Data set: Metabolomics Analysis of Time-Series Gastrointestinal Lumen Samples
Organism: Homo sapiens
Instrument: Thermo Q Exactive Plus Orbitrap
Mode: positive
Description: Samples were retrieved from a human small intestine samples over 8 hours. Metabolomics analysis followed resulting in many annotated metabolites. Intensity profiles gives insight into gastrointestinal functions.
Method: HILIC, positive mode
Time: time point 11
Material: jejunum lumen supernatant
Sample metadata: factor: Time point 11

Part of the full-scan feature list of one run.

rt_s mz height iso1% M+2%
327 564.402 4.7e5 - -
327 105.111 3.1e6 - -
327 544.341 2.7e6 31 -
327 472.305 1.6e6 31 -
327 508.376 1.5e6 35 -
327 524.373 1.2e6 27 -
327 455.205 8.3e5 18 -
327 189.124 7.4e5 - -
327 548.373 5.8e5 22 -
328 546.357 2.8e6 30 -
328 230.103 4.3e5 - -
328 180.087 4.3e5 - -
328 385.344 1.1e6 21 -
328 214.102 1.0e6 - -
328 214.032 6.4e5 - -
329 118.086 6.1e5 - -
329 271.130 4.6e5 - -
329 494.360 6.3e5 32 -
329 542.325 4.4e5 - -
330 320.161 1.2e6 19 -
330 511.305 6.0e5 29 -
330 393.276 5.5e5 - -
330 102.128 1.4e6 8 -
330 234.136 1.3e6 11 -
330 60.045 1.0e6 - -
330 528.301 7.5e5 - -
330 152.071 5.8e5 - -
330 205.098 4.4e5 - -
330 260.161 4.4e5 - -
330 184.074 4.3e5 - -
331 499.304 6.9e5 - -
331 246.171 6.9e5 - -
332 550.388 8.1e5 - -
332 509.289 1.1e6 30 -
332 491.278 6.3e5 - -
332 131.086 4.5e5 - -
333 467.279 3.0e6 25 -
333 129.330 2.4e6 - -
333 545.363 2.2e6 23 -
333 116.069 2.0e6 - -
333 125.074 2.0e6 - -
333 558.358 1.9e6 36 -
333 91.054 1.9e6 - -
333 129.334 1.4e6 - -
333 116.071 1.2e6 - -
333 105.070 1.2e6 - -
333 120.571 1.1e6 - -
333 126.022 1.0e6 - -
333 338.343 7.5e5 - -
333 119.086 7.5e5 - -
333 129.581 6.8e5 - -
333 517.115 6.5e5 - -
333 120.574 6.1e5 - -
333 116.319 5.7e5 - -
333 499.322 5.6e5 - -
333 115.054 5.3e5 - -
333 500.101 5.2e5 - -
333 145.102 4.7e5 - -
333 359.328 4.7e5 - -
333 128.062 4.6e5 - -
333 568.341 4.4e5 - -
333 304.181 4.4e5 - -
333 77.039 1.8e6 - -
333 125.077 1.1e6 - -
333 313.275 6.8e5 - -
333 125.325 5.0e5 - -
333 133.102 4.5e5 - -
334 214.102 9.8e5 - -
334 494.325 5.9e5 - -
334 544.342 1.3e6 25 -
334 498.290 1.0e6 - -
334 515.316 7.3e5 39 -
334 159.031 6.2e5 - -
334 145.050 6.0e5 - -
334 88.076 2.6e6 - -
334 741.278 2.2e6 44 14
334 480.279 4.5e5 - -
335 206.082 5.7e5 - -
335 137.071 5.6e5 - -
335 130.587 4.9e5 - -
335 430.296 1.5e6 30 -
335 312.130 4.5e5 - -
336 83.061 3.1e6 - -
336 448.307 3.0e6 25 -
336 195.113 5.0e5 - -
336 613.386 4.9e5 35 -
336 88.076 2.8e6 - -
336 60.045 1.2e6 - -
336 233.150 7.6e5 - -
336 416.302 6.0e5 28 -
337 130.083 1.6e6 - -
337 130.086 1.0e6 - -
337 578.394 9.9e5 - -
337 542.323 5.3e5 - -
337 508.341 4.9e5 - -
337 130.333 4.8e5 - -
337 118.065 2.8e6 - -
337 85.132 1.1e6 - -
337 573.358 6.3e5 43 -
337 184.074 5.6e5 - -
